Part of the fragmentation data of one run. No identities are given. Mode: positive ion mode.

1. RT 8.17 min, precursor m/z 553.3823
551.642 451
551.412 295
550.629 999
511.290 279
493.294 258
313.183 451
268.960 269
255.810 263
182.892 269
159.114 301

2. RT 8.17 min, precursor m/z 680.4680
677.444 229
607.391 584
552.326 273
551.328 757
496.262 297
495.265 999
440.204 300
439.203 839
384.141 249
383.140 424

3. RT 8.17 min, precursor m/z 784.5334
664.469 93
663.443 167
607.384 130
551.325 189
496.260 121
495.265 213
363.172 90
124.085 344
123.095 151
122.096 999

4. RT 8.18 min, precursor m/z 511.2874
511.283 999
509.422 716
509.390 932
509.304 959
339.232 756
286.219 688
237.971 797
218.122 729
175.162 864
97.098 756

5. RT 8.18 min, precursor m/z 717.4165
607.379 229
551.328 654
498.287 364
497.275 999
495.261 351
441.218 219
308.130 193
251.038 177
243.129 184
193.158 284

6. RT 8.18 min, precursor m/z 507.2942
505.443 256
505.330 999
504.137 212
499.122 227
472.508 222
465.400 222
377.184 222
362.369 241
263.175 227
190.161 217

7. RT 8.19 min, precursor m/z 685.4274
685.435 999
601.347 6
497.278 12
440.220 5
147.067 5

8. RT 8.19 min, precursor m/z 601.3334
601.341 999
599.322 113
598.877 33
598.624 31
432.287 34
374.853 33
312.298 31
240.971 33
109.100 30
91.058 30

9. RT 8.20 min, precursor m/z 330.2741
330.277 999
316.257 58
315.254 255
314.247 451
300.234 83
274.217 57
240.267 52
230.151 70
198.120 43
162.083 47

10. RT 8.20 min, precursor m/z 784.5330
663.447 82
607.390 78
551.327 124
496.270 129
495.260 149
439.207 75
124.086 338
123.097 134
122.097 999
107.073 56

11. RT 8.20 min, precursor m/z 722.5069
686.434 199
685.435 999
608.394 32
607.391 57
552.327 41
551.326 45
495.266 100
440.198 41
439.196 54
383.136 44

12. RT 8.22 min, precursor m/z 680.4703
608.387 300
607.388 569
552.325 318
551.326 585
496.266 338
495.264 999
440.204 209
439.203 611
384.149 204
383.138 486

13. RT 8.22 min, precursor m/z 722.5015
686.437 176
685.435 999
607.391 35
551.326 59
496.266 29
495.263 100
440.199 22
439.203 63
383.140 27

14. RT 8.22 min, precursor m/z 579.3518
506.284 440
505.289 531
450.217 593
449.220 999
419.243 339
394.172 367
393.154 384
337.102 350
259.045 423
170.938 423

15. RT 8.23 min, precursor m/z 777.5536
607.397 649
552.398 237
552.322 269
551.327 539
496.259 217
495.264 999
440.203 237
439.199 402
381.238 188
298.738 182

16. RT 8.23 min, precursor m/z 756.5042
754.021 196
691.909 139
687.445 185
686.436 497
685.429 999
655.417 176
553.380 187
443.218 145
95.067 142
94.066 982

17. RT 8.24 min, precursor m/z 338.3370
233.235 364
149.130 777
121.101 647
111.116 679
111.082 432
109.104 561
107.084 456
100.077 999
97.094 604
93.073 530

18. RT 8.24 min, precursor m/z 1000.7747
664.456 319
663.452 757
608.392 458
607.392 947
552.328 364
551.327 838
497.267 97
496.268 478
495.264 999
439.201 375

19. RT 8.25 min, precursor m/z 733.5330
731.154 479
730.850 504
712.237 446
689.446 999
688.420 512
647.417 727
495.267 677
479.216 586
423.182 487
219.170 785

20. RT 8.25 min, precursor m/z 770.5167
686.427 218
685.436 283
495.266 235
439.200 127
438.296 88
389.333 96
261.131 90
207.072 82
109.076 231
108.080 999

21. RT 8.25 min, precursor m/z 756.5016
711.375 203
691.776 161
687.500 170
687.432 173
686.435 771
685.427 999
495.283 161
230.160 170
95.067 164
94.064 701

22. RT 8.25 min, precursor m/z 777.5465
608.408 447
607.385 509
551.328 665
496.269 287
495.261 999
444.820 236
439.198 567
383.144 425
122.099 320
114.089 265

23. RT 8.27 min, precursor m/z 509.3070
509.314 999
507.328 636
506.350 525
506.333 415
335.792 311
330.206 318
271.247 383
215.786 311
211.148 324
171.071 305

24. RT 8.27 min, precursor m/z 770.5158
727.378 139
686.439 175
685.433 143
607.389 119
551.328 213
496.279 167
109.078 218
108.107 125
108.081 999
57.087 110

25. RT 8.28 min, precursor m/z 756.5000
712.374 209
687.445 501
686.440 336
685.536 213
685.427 982
551.336 199
532.336 216
495.269 381
418.319 244
94.064 999

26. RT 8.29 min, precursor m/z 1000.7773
665.455 84
664.457 260
663.453 556
608.392 271
607.389 765
552.331 274
551.327 793
496.266 312
495.265 999
439.201 236

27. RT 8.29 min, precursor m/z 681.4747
608.392 146
607.392 522
552.328 239
551.326 596
496.268 297
495.264 999
440.203 204
439.202 696
383.141 333
327.075 159

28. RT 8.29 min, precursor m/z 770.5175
686.433 93
685.421 201
607.395 78
551.325 128
255.221 79
227.195 71
194.992 80
109.076 303
108.079 999
107.073 115

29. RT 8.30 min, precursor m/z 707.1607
707.154 568
705.476 454
607.385 873
552.326 402
551.326 999
526.004 362
495.260 517
439.198 947
383.141 368
287.021 316

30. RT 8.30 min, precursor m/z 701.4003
699.542 671
699.451 928
551.350 856
495.237 671
327.970 657
267.004 728
251.133 742
223.056 999
137.099 871
123.103 685

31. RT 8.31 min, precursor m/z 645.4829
645.488 999
642.420 91
631.191 67
611.426 64
607.473 64
577.288 58
545.342 56
542.677 72
345.197 59
240.962 57

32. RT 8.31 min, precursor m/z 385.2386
370.305 261
275.112 214
274.123 240
273.118 999
223.128 223
160.995 347
102.012 446
101.947 206
99.993 197
64.944 206

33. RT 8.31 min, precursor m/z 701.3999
701.405 723
699.457 733
685.437 733
551.329 999
478.973 606
423.747 584
353.202 468
328.086 542
147.115 457
122.102 478

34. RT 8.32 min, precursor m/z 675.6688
663.454 122
649.317 75
607.393 927
567.322 75
551.330 782
495.264 789
439.204 999
383.139 417
338.338 132
327.075 103

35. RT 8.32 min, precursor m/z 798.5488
685.429 130
495.270 96
467.301 69
439.192 73
138.112 76
137.107 305
136.112 999
134.097 152
121.087 79
106.063 79

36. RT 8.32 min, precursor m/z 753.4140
751.506 177
711.460 124
711.380 380
710.377 234
709.384 238
695.331 133
687.443 124
686.442 332
685.436 999
94.064 315

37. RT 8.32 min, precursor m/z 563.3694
563.376 999
561.689 163
561.398 182
561.359 310
551.266 150
343.329 134
313.277 163
291.184 134
164.150 188
147.113 140

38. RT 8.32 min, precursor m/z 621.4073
619.485 444
619.437 747
619.393 999
594.856 484
591.404 525
546.337 454
537.404 535
313.185 474
240.955 484
186.232 444

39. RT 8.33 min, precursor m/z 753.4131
749.506 84
711.378 110
710.384 159
709.391 261
691.412 89
687.438 143
686.439 426
685.433 999
551.327 81
94.066 248

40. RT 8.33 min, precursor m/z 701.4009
699.470 999
698.968 666
679.082 735
621.428 583
569.167 541
544.538 597
543.345 819
397.259 735
259.173 555
190.112 541

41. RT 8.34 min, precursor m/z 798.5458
796.524 92
795.541 101
663.461 119
607.382 104
551.328 106
440.196 94
140.105 123
137.107 682
136.111 999
134.094 140

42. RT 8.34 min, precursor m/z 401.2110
364.072 701
360.072 531
327.167 521
316.367 584
279.081 574
263.060 659
253.097 808
191.141 999
105.076 521
48.905 510

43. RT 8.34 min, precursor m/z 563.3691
563.371 999
561.388 139
534.322 93
528.746 99
527.342 114
525.305 93
521.320 107
410.229 88
386.851 101
151.150 105

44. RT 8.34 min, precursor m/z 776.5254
664.451 479
608.394 941
607.377 983
551.319 558
496.267 704
495.264 999
439.200 610
383.154 431
116.103 473
114.091 862

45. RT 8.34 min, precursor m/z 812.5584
685.426 293
495.253 138
493.654 147
439.204 176
151.126 298
150.127 999
148.110 352
148.084 131
147.091 194
48.972 144

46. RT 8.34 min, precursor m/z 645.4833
643.431 999
599.812 529
561.401 458
506.164 529
416.241 470
389.251 482
272.829 788
252.153 576
239.114 529
203.135 517

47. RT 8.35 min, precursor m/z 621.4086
619.438 999
619.377 959
608.629 592
566.104 670
475.277 592
448.295 618
401.252 736
197.921 657
188.070 697
165.149 578

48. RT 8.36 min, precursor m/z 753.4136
713.395 172
711.382 301
710.384 206
709.382 356
691.399 186
687.433 170
686.440 650
685.429 999
460.145 170
94.066 788

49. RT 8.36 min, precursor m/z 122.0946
122.098 226
107.070 464
106.062 999
105.055 270

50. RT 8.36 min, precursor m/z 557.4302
557.436 999
555.467 112
555.435 110
502.408 88
495.286 93
446.311 93
416.325 88
334.144 100
300.160 93
188.148 93

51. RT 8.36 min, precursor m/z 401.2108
353.165 487
352.673 504
325.146 487
279.090 608
262.051 999
260.045 573
205.034 608
171.115 469
143.084 487
45.011 460

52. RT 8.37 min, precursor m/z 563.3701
563.377 999
561.388 375
560.443 139
493.547 153
447.300 133
417.797 159
398.004 147
202.157 124
199.118 139
158.101 159

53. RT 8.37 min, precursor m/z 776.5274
664.457 806
608.389 628
607.388 983
552.323 467
551.323 795
496.268 999
495.267 988
439.194 978
114.089 457
108.081 424

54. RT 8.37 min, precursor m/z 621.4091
621.416 999
619.904 156
619.453 172
619.390 108
618.474 97
579.459 108
507.251 111
496.957 120
240.979 95
136.112 104

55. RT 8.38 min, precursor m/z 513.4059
513.413 999
511.332 233
475.302 152
450.260 126
332.949 152
304.788 171
210.896 138
149.133 140
116.050 154
71.960 177

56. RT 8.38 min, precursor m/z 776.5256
608.452 275
608.387 275
607.385 999
551.329 555
497.269 268
495.262 743
440.203 311
439.199 618
384.145 322
114.090 779

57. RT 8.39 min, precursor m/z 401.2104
353.670 433
333.755 433
275.072 451
264.050 442
262.042 999
205.994 477
205.200 530
191.142 495
128.925 451
72.001 460

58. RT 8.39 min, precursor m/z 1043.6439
720.372 195
694.424 215
693.407 328
692.913 420
692.421 639
691.914 999
691.409 773
663.450 165
648.423 176
647.410 289

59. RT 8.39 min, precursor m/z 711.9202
669.416 414
664.306 405
647.413 999
645.391 414
496.267 513
495.267 675
480.223 495
439.187 702
438.291 468
367.101 432

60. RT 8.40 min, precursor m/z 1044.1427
722.374 159
720.371 153
693.416 317
692.908 429
692.413 718
691.912 999
691.411 766
664.322 171
648.424 141
383.275 137

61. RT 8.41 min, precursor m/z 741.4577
738.504 335
685.432 492
608.388 330
607.390 455
552.332 367
551.323 479
496.258 516
495.315 353
495.265 859
439.203 999

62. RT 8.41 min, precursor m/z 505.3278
505.332 999
503.318 421
391.764 302
311.887 355
215.134 335
197.129 335
178.824 460
165.161 256
163.147 289
135.116 315

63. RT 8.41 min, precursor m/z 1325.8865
664.459 456
663.454 999
608.393 296
607.393 771
552.330 219
551.325 805
496.264 154
495.263 618
439.199 147
383.141 136

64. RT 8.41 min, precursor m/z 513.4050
470.753 999
469.376 799
386.319 799
381.296 744
343.812 872
318.807 962
289.792 817
267.783 763
175.140 890
161.124 781

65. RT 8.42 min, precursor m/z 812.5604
685.444 141
495.251 78
452.104 76
151.124 404
150.126 999
150.089 104
149.107 162
148.111 253
147.091 241
135.104 87

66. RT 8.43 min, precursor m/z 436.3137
436.320 999
420.287 110
406.283 124
381.259 106
380.256 119
364.222 89
351.215 87
309.854 65
303.147 67
191.811 76

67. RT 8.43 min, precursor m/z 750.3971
712.382 351
711.381 709
710.382 500
709.379 999
695.356 181
693.332 372
691.920 229
686.433 629
685.437 886
648.413 170

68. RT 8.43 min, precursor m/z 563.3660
563.372 999
561.462 114
561.388 82
560.383 80
497.078 123
471.357 132
425.436 80
391.007 86
319.127 89
123.112 105

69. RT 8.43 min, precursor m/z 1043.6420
720.357 217
693.907 143
693.415 439
692.911 649
692.414 999
691.907 800
691.407 930
648.424 182
647.418 475
591.370 160

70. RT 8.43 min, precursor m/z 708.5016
706.462 491
704.352 771
669.454 567
607.377 635
552.197 457
551.319 728
496.267 610
495.265 999
439.203 974
309.091 466

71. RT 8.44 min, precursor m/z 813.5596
686.448 65
608.377 66
440.206 68
439.200 72
152.119 60
151.126 189
151.032 58
150.127 999
148.110 150
147.093 122

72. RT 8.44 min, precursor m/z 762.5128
726.382 794
725.371 606
663.473 598
607.385 972
551.332 999
496.266 696
495.260 749
439.190 856
383.132 963
100.070 562

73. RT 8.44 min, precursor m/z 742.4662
686.439 312
685.434 748
664.458 369
663.447 328
607.393 845
552.327 333
551.328 901
495.261 707
440.209 369
439.197 999

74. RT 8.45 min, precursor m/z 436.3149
436.320 999
421.296 127
420.293 141
406.273 59
380.257 254
364.223 67
324.204 45
315.147 43
222.216 43
97.071 43

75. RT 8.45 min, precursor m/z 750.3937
712.392 236
711.377 597
710.379 437
709.377 734
695.337 153
693.343 391
686.439 379
685.435 999
495.286 112
387.211 115

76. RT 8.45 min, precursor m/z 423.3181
408.292 964
407.298 801
391.259 825
354.188 720
353.670 697
352.674 988
262.054 999
216.131 651
190.038 685
151.059 744

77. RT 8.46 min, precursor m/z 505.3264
505.332 999
503.416 401
503.325 784
503.297 263
487.333 323
466.144 263
464.298 317
293.160 251
283.257 329
141.016 269

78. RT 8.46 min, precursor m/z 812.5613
787.004 82
785.508 85
685.442 102
495.279 145
151.123 358
150.126 999
149.111 179
148.111 120
147.090 158
132.065 79

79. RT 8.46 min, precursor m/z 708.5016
706.447 444
664.322 392
663.449 555
661.467 418
648.409 372
607.392 633
551.339 424
496.270 470
495.260 999
439.206 379

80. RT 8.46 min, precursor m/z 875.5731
217.102 427
216.127 293
215.158 296
215.126 477
214.157 999
213.141 732
212.142 290
210.130 252
184.106 302
171.084 276

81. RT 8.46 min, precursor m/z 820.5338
787.562 131
687.446 188
686.438 406
685.434 999
488.318 131
163.128 200
162.127 285
161.106 240
159.100 147
158.096 938

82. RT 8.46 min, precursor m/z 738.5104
738.507 543
736.501 446
735.461 284
685.426 696
664.458 274
607.388 553
552.299 274
551.325 700
495.269 999
383.132 436

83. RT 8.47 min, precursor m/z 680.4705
608.393 151
607.390 353
552.332 156
551.327 417
496.269 290
495.263 999
440.205 251
439.202 803
384.142 108
383.141 399

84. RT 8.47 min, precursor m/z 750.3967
712.386 220
711.370 545
710.382 347
709.379 999
695.341 108
694.348 88
693.342 95
686.441 171
685.436 576
331.139 95

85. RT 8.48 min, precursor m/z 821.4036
687.450 151
686.435 276
685.436 999
164.144 265
163.127 112
162.126 549
161.106 512
159.098 183
158.095 919
115.052 101

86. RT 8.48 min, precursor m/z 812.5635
685.432 156
482.309 156
152.139 139
152.108 166
151.126 275
150.128 999
148.110 285
147.093 189
113.851 139
106.020 114

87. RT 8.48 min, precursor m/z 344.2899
344.294 999
329.265 408
328.263 538
327.999 69
314.246 140
261.231 69
245.188 77
244.179 66
175.119 71
134.100 69

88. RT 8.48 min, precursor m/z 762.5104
725.364 288
607.385 567
598.920 338
552.337 393
551.331 999
495.266 974
440.218 348
439.200 870
383.138 383
102.128 422

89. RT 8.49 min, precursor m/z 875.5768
685.429 215
217.103 405
216.149 208
215.154 356
215.124 781
214.249 234
214.156 726
213.139 999
213.108 280
211.120 210

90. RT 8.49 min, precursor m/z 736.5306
649.425 535
648.445 598
647.416 633
607.384 553
551.330 500
497.287 490
495.271 651
439.193 999
383.151 598
235.063 490

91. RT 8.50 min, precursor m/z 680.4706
663.445 157
608.389 219
607.387 560
552.331 313
551.324 756
496.267 391
495.263 999
439.201 681
383.136 293
327.075 130

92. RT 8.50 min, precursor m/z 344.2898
344.293 999
330.275 53
329.266 213
328.261 341
328.204 34
314.248 110
244.165 33
231.157 50
230.153 59
174.094 56

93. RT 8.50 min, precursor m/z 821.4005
817.537 143
687.442 160
686.432 776
685.433 999
495.271 125
162.128 604
162.109 375
161.107 356
159.098 188
158.096 678

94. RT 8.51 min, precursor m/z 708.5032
687.463 537
663.457 442
608.388 552
607.377 598
552.325 341
551.323 999
495.262 387
479.429 346
439.206 371
384.139 427

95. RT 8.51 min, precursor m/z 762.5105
725.333 322
663.445 327
608.388 639
607.386 864
552.326 533
551.336 826
496.271 428
495.262 999
439.203 826
187.186 331

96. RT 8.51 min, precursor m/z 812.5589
810.550 124
808.543 120
686.432 120
685.427 209
408.243 118
151.123 434
150.126 999
149.105 176
148.112 158
147.090 444

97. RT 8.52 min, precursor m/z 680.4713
608.387 368
607.387 620
552.330 457
551.326 933
496.267 518
495.262 999
440.202 241
439.201 867
384.140 155
383.138 332

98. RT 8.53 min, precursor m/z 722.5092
686.436 197
685.433 999
608.391 35
607.386 67
552.330 35
551.324 70
496.269 26
495.262 141
440.205 28
439.201 73

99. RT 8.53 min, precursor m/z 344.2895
330.279 240
329.261 468
328.259 999
327.281 228
258.183 223
245.171 525
230.157 485
229.065 245
202.117 228
186.182 240

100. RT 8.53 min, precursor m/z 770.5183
767.767 105
767.522 93
686.459 110
686.439 87
685.432 331
607.390 89
495.250 101
110.074 96
109.079 157
108.081 999

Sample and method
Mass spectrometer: maXis
This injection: run type: standard; dose: 10 µM; extract: methanol
Project: NIH Pharmacologically Active Library
